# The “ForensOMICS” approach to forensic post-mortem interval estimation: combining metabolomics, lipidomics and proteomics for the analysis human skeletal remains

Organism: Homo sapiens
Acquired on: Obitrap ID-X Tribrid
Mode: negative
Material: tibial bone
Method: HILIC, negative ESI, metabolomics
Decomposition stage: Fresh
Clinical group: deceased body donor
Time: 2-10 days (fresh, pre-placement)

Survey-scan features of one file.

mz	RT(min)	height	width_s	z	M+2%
663.482	2.83	2.9e4	8	-	-
611.435	2.83	2.8e4	6	-	-
464.833	2.83	2.7e4	20	-	-
620.409	2.84	7.0e4	3	-	-
976.282	2.84	3.9e4	7	-	-
677.465	2.84	2.8e4	8	-	-
655.568	2.85	5.5e4	9	-	-
504.342	2.85	5.4e4	8	-	-
441.332	2.85	4.8e4	7	-	-
430.315	2.85	4.5e4	6	-	-
396.205	2.85	4.3e4	4	-	-
690.479	2.85	4.0e4	6	-	-
763.533	2.85	3.8e4	5	-	-
549.400	2.85	2.9e4	9	-	-
471.379	2.86	1.3e5	4	1	-
374.316	2.86	1.2e5	6	-	-
475.155	2.86	9.5e4	7	-	-
805.620	2.86	8.5e4	14	-	-
463.377	2.86	8.4e4	7	1	-
612.298	2.86	5.9e4	9	-	-
421.324	2.86	5.4e4	5	-	-
459.321	2.86	5.2e4	6	-	-
505.334	2.86	5.2e4	6	-	-
513.377	2.86	5.0e4	6	-	-
491.321	2.86	4.7e4	7	-	-
661.399	2.86	4.3e4	16	-	-
503.372	2.86	4.3e4	4	-	-
693.494	2.86	4.3e4	8	-	-
395.201	2.86	4.1e4	6	-	-
711.351	2.86	3.9e4	9	-	-
555.411	2.86	3.8e4	8	-	-
520.373	2.86	3.8e4	10	-	-
640.463	2.86	3.8e4	5	-	-
751.496	2.86	3.7e4	12	-	-
785.515	2.86	3.5e4	4	-	-
497.295	2.86	3.4e4	15	-	-
435.300	2.86	3.3e4	3	-	-
807.426	2.86	3.3e4	13	-	-
761.515	2.86	3.0e4	7	-	-
471.226	2.86	3.0e4	3	-	-
591.388	2.87	1.2e5	4	1	-
375.256	2.87	9.5e4	10	-	-
600.373	2.87	9.4e4	16	-	-
752.256	2.87	8.9e4	5	1	-
422.111	2.87	8.1e4	14	-	-
359.261	2.87	7.9e4	7	-	-
577.395	2.87	7.3e4	6	-	-
485.209	2.87	7.3e4	6	-	-
429.177	2.87	7.3e4	6	-	-
476.347	2.87	7.3e4	5	-	-
463.325	2.87	6.4e4	10	-	-
584.391	2.87	6.4e4	5	1	-
476.157	2.87	6.0e4	8	-	-
1091.721	2.87	6.0e4	6	1	-
764.575	2.87	5.8e4	15	-	-
708.488	2.87	5.6e4	8	-	-
449.159	2.87	5.6e4	8	-	-
773.485	2.87	5.4e4	15	-	-
473.155	2.87	5.3e4	9	-	-
615.460	2.87	5.2e4	14	-	-
727.497	2.87	5.1e4	11	-	-
665.357	2.87	5.0e4	3	-	-
820.244	2.87	5.0e4	6	-	-
540.400	2.87	4.8e4	7	-	-
498.305	2.87	4.8e4	8	-	-
538.384	2.87	4.7e4	12	-	-
690.225	2.87	4.6e4	5	-	-
676.463	2.87	4.4e4	9	-	-
665.427	2.87	4.3e4	8	-	-
666.478	2.87	4.3e4	9	1	-
512.405	2.87	4.2e4	5	-	-
491.316	2.87	4.2e4	9	-	-
589.445	2.87	4.1e4	12	-	-
644.380	2.87	3.7e4	18	-	-
825.145	2.87	3.7e4	8	-	-
561.400	2.87	3.6e4	5	-	-
659.447	2.87	3.5e4	8	-	-
888.231	2.87	3.5e4	5	-	-
537.341	2.87	3.5e4	6	-	-
550.384	2.87	3.4e4	5	-	-
637.452	2.87	3.4e4	9	-	-
693.341	2.87	3.3e4	5	-	-
411.233	2.87	3.2e4	6	-	-
379.320	2.87	3.2e4	4	-	-
667.421	2.87	2.9e4	6	-	-
599.327	2.87	2.9e4	16	-	-
695.446	2.87	2.9e4	5	-	-
441.160	2.87	2.9e4	8	-	-
721.455	2.87	2.8e4	5	-	-
678.251	2.87	2.8e4	4	-	-
588.895	2.88	1.4e5	224	-	-
477.156	2.88	1.4e5	7	1	43
646.424	2.88	1.3e5	7	1	23
605.426	2.88	1.1e5	5	-	-
653.465	2.88	1.0e5	8	1	-
923.502	2.88	9.8e4	4	1	-
417.221	2.88	9.6e4	8	1	-
494.292	2.88	9.0e4	6	1	-
384.873	2.88	7.1e4	22	-	-
479.192	2.88	5.5e4	8	-	-
421.278	2.88	5.3e4	9	-	-
453.319	2.88	4.3e4	5	-	-
851.415	2.88	4.3e4	8	-	-
1071.656	2.88	4.1e4	3	-	-
477.342	2.88	4.1e4	14	-	-
730.542	2.88	4.0e4	6	-	-
588.284	2.88	3.9e4	5	-	-
422.219	2.88	3.9e4	6	-	-
878.768	2.88	3.8e4	6	-	-
419.300	2.88	3.7e4	8	-	-
610.265	2.88	3.4e4	6	-	-
684.157	2.88	3.3e4	6	-	-
468.180	2.88	3.2e4	5	-	-
647.455	2.88	3.2e4	4	-	-
376.106	2.88	3.2e4	13	-	-
993.406	2.88	3.1e4	5	-	-
627.409	2.88	2.9e4	7	-	-
383.351	2.88	2.7e4	5	-	-
547.179	2.89	1.1e5	8	-	-
961.622	2.89	8.2e4	3	1	-
475.325	2.89	8.2e4	5	1	-
404.289	2.89	6.6e4	11	-	-
603.410	2.89	6.3e4	7	-	-
709.488	2.89	6.2e4	9	-	-
379.352	2.89	5.8e4	10	-	-
375.208	2.89	5.7e4	10	-	-
751.141	2.89	5.3e4	8	-	-
594.428	2.89	4.5e4	7	-	-
467.347	2.89	4.5e4	8	-	-
1104.969	2.89	4.0e4	5	-	-
919.403	2.89	4.0e4	9	-	-
526.384	2.89	3.9e4	5	-	-
589.284	2.89	3.9e4	5	-	-
362.939	2.89	3.4e4	16	-	-
373.256	2.89	2.9e4	5	-	-
945.484	2.89	2.8e4	3	-	-
520.848	2.90	7.2e4	18	-	-
503.339	2.90	6.7e4	5	-	-
357.279	2.90	4.8e4	6	-	-
704.494	2.90	3.3e4	6	-	-
437.336	2.91	1.4e5	7	1	-
679.478	2.91	8.8e4	9	-	-
452.860	2.91	8.1e4	12	-	-
747.527	2.91	7.9e4	8	1	-
474.156	2.91	7.8e4	7	-	-
586.488	2.91	7.1e4	6	-	-
780.560	2.91	6.6e4	9	1	-
456.331	2.91	6.5e4	5	-	-
757.157	2.91	6.2e4	8	-	-
471.157	2.91	6.2e4	8	-	-
689.170	2.91	5.8e4	9	-	-
877.765	2.91	5.3e4	6	-	-
566.512	2.91	5.2e4	5	-	-
372.274	2.91	3.9e4	8	-	-
553.196	2.91	3.8e4	8	-	-
783.428	2.91	3.8e4	8	-	-
927.783	2.91	3.7e4	7	1	-
391.250	2.91	3.6e4	10	-	-
987.389	2.91	3.5e4	8	-	-
643.520	2.91	3.4e4	4	-	-
715.442	2.91	3.4e4	5	-	-
663.468	2.91	3.2e4	3	-	-
751.531	2.91	3.2e4	4	-	-
353.198	2.91	3.1e4	5	-	-
393.311	2.91	2.9e4	5	-	-
819.128	2.91	2.8e4	11	-	-
526.865	2.91	1.3e5	14	-	-
683.154	2.91	1.1e5	9	-	-
379.177	2.91	1.0e5	9	-	-
594.852	2.91	9.5e4	11	-	-
411.204	2.91	9.0e4	7	-	-
485.337	2.91	8.7e4	6	-	-
401.148	2.91	7.7e4	6	-	-
566.415	2.91	6.1e4	4	-	-
468.895	2.91	6.1e4	12	-	-
435.321	2.91	6.0e4	5	-	-
572.341	2.91	5.5e4	14	-	-
621.183	2.91	4.9e4	8	-	-
407.326	2.91	4.8e4	5	-	-
437.265	2.91	3.7e4	8	-	-
398.090	2.91	3.5e4	8	-	-
600.808	2.91	3.2e4	5	-	-
547.310	2.91	3.2e4	5	-	-
593.426	2.92	1.2e5	6	-	-
606.544	2.92	1.0e5	4	1	-
615.166	2.92	9.6e4	8	-	-
580.384	2.92	9.1e4	9	1	-
402.143	2.92	6.4e4	7	-	-
400.907	2.92	4.9e4	8	-	-
692.496	2.92	4.6e4	8	-	-
532.822	2.92	3.7e4	12	-	-
744.489	2.92	3.3e4	5	-	-
641.548	2.92	2.9e4	4	-	-
455.347	2.92	2.9e4	4	-	-
581.426	2.93	7.9e4	10	1	-
521.326	2.93	6.1e4	5	-	-
487.343	2.93	5.5e4	5	-	-
555.351	2.93	4.8e4	4	-	-
552.400	2.93	4.7e4	6	-	-
537.320	2.93	4.6e4	9	-	-
506.358	2.93	4.4e4	4	-	-
727.439	2.93	3.6e4	6	-	-
707.471	2.93	3.5e4	12	-	-
718.364	2.93	3.3e4	15	-	-
450.368	2.93	3.2e4	7	-	-
1049.615	2.93	2.7e4	3	-	-
589.518	2.94	1.2e5	4	1	-
522.354	2.94	8.3e4	4	1	-
385.305	2.94	8.1e4	6	-	-
452.311	2.94	6.3e4	9	-	-
464.834	2.94	5.0e4	6	-	-
396.846	2.94	3.8e4	7	-	-
439.282	2.95	1.1e5	5	-	-
395.264	2.95	1.0e5	6	-	-
425.336	2.95	9.5e4	5	1	-
482.331	2.95	7.7e4	4	-	-
442.280	2.95	4.4e4	4	-	-
633.471	2.95	4.3e4	11	-	-
726.479	2.95	4.2e4	5	-	-
409.289	2.95	4.1e4	4	-	-
488.343	2.95	4.0e4	5	-	-
807.584	2.95	3.7e4	5	-	-
600.400	2.95	3.6e4	8	-	-
658.505	2.95	3.6e4	3	-	-
366.225	2.95	3.5e4	4	-	-
583.400	2.95	3.1e4	4	-	-
369.300	2.95	2.8e4	4	-	-
486.344	2.96	8.6e4	5	-	-
387.285	2.96	7.2e4	4	1	-
411.268	2.96	5.9e4	5	-	-
441.278	2.96	5.4e4	5	-	-
701.475	2.96	5.3e4	4	-	-
561.302	2.96	5.1e4	5	1	-
595.442	2.96	4.0e4	13	-	-
702.478	2.96	3.9e4	8	1	-
449.270	2.96	3.8e4	12	-	-
498.345	2.96	3.7e4	4	-	-
650.366	2.96	3.7e4	11	1	-
511.282	2.96	3.6e4	5	-	-
525.365	2.96	3.6e4	3	-	-
586.325	2.96	2.9e4	8	-	-
639.536	2.97	1.2e5	5	1	-
483.323	2.97	8.7e4	9	1	-
513.364	2.97	7.6e4	5	-	-
387.201	2.97	6.4e4	5	-	-
728.494	2.97	6.2e4	5	-	-
530.300	2.97	6.1e4	4	-	-
438.287	2.97	4.4e4	10	-	-
753.622	2.97	4.4e4	5	-	-
732.438	2.97	4.2e4	11	-	-
431.190	2.97	3.3e4	8	-	-
577.445	2.97	3.2e4	4	-	-
564.388	2.97	2.9e4	6	-	-
565.393	2.97	2.9e4	5	-	-
608.319	2.97	2.7e4	9	-	-
571.397	2.97	2.7e4	4	-	-
416.282	2.98	8.5e4	7	1	-
407.187	2.98	8.4e4	4	1	-
403.262	2.98	7.1e4	5	-	-
553.368	2.98	5.1e4	7	-	-
369.172	2.98	4.5e4	10	-	-
583.213	2.98	4.4e4	43	-	-
607.442	2.98	4.1e4	6	-	-
647.126	2.98	3.4e4	6	1	-
387.095	2.98	2.9e4	5	-	-
475.352	2.99	3.4e4	4	-	-
597.415	2.99	3.4e4	4	-	-
624.432	2.99	3.2e4	4	-	-
774.484	2.99	3.0e4	17	-	-
428.311	3.00	4.3e4	5	-	-
539.380	3.00	3.7e4	5	-	-
473.336	3.00	3.4e4	4	-	-
645.128	3.01	5.5e4	6	1	-
467.336	3.01	4.2e4	7	-	-
639.463	3.01	2.8e4	15	-	-
384.310	3.01	2.7e4	5	-	-
773.376	3.02	4.8e4	14	1	-
537.377	3.02	3.5e4	14	-	-
391.260	3.03	9.8e4	11	-	-
672.147	3.03	2.9e4	5	-	-
393.257	3.04	3.1e4	11	-	-
436.875	3.04	2.8e4	10	-	-
451.352	3.05	8.5e4	7	1	-
409.305	3.05	7.7e4	5	1	-
468.342	3.05	4.1e4	6	-	-
441.323	3.06	2.9e4	5	-	-
650.866	3.07	5.5e4	20	-	-
426.295	3.07	3.3e4	5	-	-
392.264	3.08	3.2e4	3	-	-
600.287	3.09	7.6e4	7	1	-
449.338	3.09	4.6e4	8	1	-
736.261	3.09	3.3e4	6	-	-
500.360	3.09	3.1e4	7	-	-
367.085	3.09	2.9e4	20	-	-
582.878	3.10	8.0e4	22	-	-
772.374	3.10	6.2e4	22	-	-
929.575	3.10	5.5e4	5	1	-
635.408	3.10	5.4e4	5	1	-
510.389	3.10	5.3e4	8	1	-
624.366	3.10	3.4e4	9	2	-
697.408	3.10	3.0e4	11	-	-
495.366	3.10	3.0e4	8	-	-
508.874	3.10	2.8e4	18	-	-
668.274	3.11	5.6e4	6	1	-
719.562	3.11	4.4e4	3	1	-
490.328	3.11	3.7e4	7	-	-
527.379	3.11	3.3e4	8	-	-
805.173	3.11	2.7e4	5	-	-
655.419	3.12	7.1e4	5	1	-
967.566	3.12	5.5e4	5	1	53
977.595	3.12	5.5e4	5	1	-
994.585	3.12	3.9e4	6	1	-
401.289	3.13	1.1e5	13	-	-
493.334	3.15	9.7e4	6	1	-
369.299	3.15	6.4e4	6	1	-
510.879	3.15	5.6e4	25	-	-
605.334	3.16	2.7e4	23	-	-
560.347	3.19	3.7e4	19	1	-
425.336	3.19	3.2e4	6	-	-
718.852	3.19	3.0e4	18	-	-
536.405	3.19	3.0e4	6	-	-
448.848	3.19	2.9e4	25	-	-
466.328	3.20	6.6e4	5	-	-
412.121	3.20	5.6e4	17	-	-
385.294	3.20	4.3e4	5	-	-
531.371	3.20	3.5e4	22	-	-
469.911	3.21	3.3e4	23	-	-
684.337	3.21	3.2e4	12	-	-
576.861	3.21	2.9e4	19	-	-
638.382	3.21	2.7e4	11	-	-
656.823	3.22	3.8e4	21	-	-
537.320	3.22	3.5e4	6	-	-
603.409	3.24	3.0e4	9	-	-
538.316	3.26	2.8e4	6	-	-
521.383	3.27	9.6e4	6	-	-
635.302	3.27	3.8e4	7	1	-
504.863	3.27	3.3e4	13	-	-
521.325	3.28	9.0e4	9	1	9
530.368	3.28	6.8e4	23	-	-
726.384	3.28	4.5e4	24	1	-
730.327	3.28	4.5e4	22	-	-
517.298	3.28	4.3e4	14	-	-
642.412	3.28	3.7e4	6	1	-
401.924	3.28	3.6e4	9	-	-
437.315	3.28	3.0e4	5	-	-
535.384	3.28	2.8e4	19	-	-
559.344	3.29	9.1e4	19	-	-
656.883	3.29	4.7e4	22	-	-
507.349	3.29	3.1e4	5	-	-
556.879	3.29	2.9e4	12	-	-
445.258	3.30	8.1e4	21	-	-
724.809	3.30	2.9e4	19	-	-
488.892	3.30	2.7e4	13	-	-
730.826	3.31	3.3e4	19	2	-
646.854	3.31	2.9e4	22	-	-
537.898	3.32	2.8e4	23	-	-
478.327	3.32	2.7e4	12	-	-
724.870	3.32	2.7e4	19	-	-
553.329	3.33	4.3e4	9	-	-
380.861	3.33	3.3e4	8	-	-
827.495	3.34	4.1e4	3	-	-
452.311	3.34	3.6e4	14	-	-
601.329	3.34	3.0e4	4	-	-
639.355	3.35	7.2e4	4	1	-
583.213	3.35	4.6e4	12	-	-
564.388	3.35	4.5e4	2	-	-
373.043	3.35	4.1e4	5	-	-
413.337	3.35	3.8e4	11	-	-
514.375	3.35	3.1e4	7	-	-
593.364	3.35	2.7e4	6	-	-
429.323	3.36	8.9e4	6	1	-
456.342	3.36	7.9e4	9	1	-
684.423	3.36	4.5e4	11	1	-
502.327	3.36	4.1e4	4	-	-
558.363	3.36	2.8e4	9	-	-
524.405	3.37	7.5e4	6	-	-
504.343	3.37	6.4e4	5	-	-
606.321	3.37	6.2e4	11	-	-
676.390	3.37	5.8e4	11	-	-
438.287	3.37	5.2e4	9	-	-
522.388	3.37	5.1e4	5	-	-
427.307	3.37	4.7e4	5	-	-
454.327	3.37	4.2e4	5	-	-
477.323	3.37	4.1e4	5	-	-
730.573	3.37	4.0e4	6	-	-
746.503	3.37	3.4e4	8	-	-
608.320	3.37	3.2e4	9	1	-
475.307	3.37	3.2e4	5	-	-
759.173	3.37	3.0e4	8	-	-
391.331	3.37	2.8e4	5	-	-
487.352	3.38	1.3e5	5	1	-
439.282	3.38	1.3e5	7	1	-
763.642	3.38	1.2e5	5	1	15
437.336	3.38	1.1e5	5	1	38
660.398	3.38	1.0e5	11	-	-
447.346	3.38	9.5e4	6	1	-
650.455	3.38	9.1e4	3	1	-
494.358	3.38	8.8e4	12	-	-
527.288	3.38	8.6e4	10	-	-
485.337	3.38	8.4e4	4	1	-
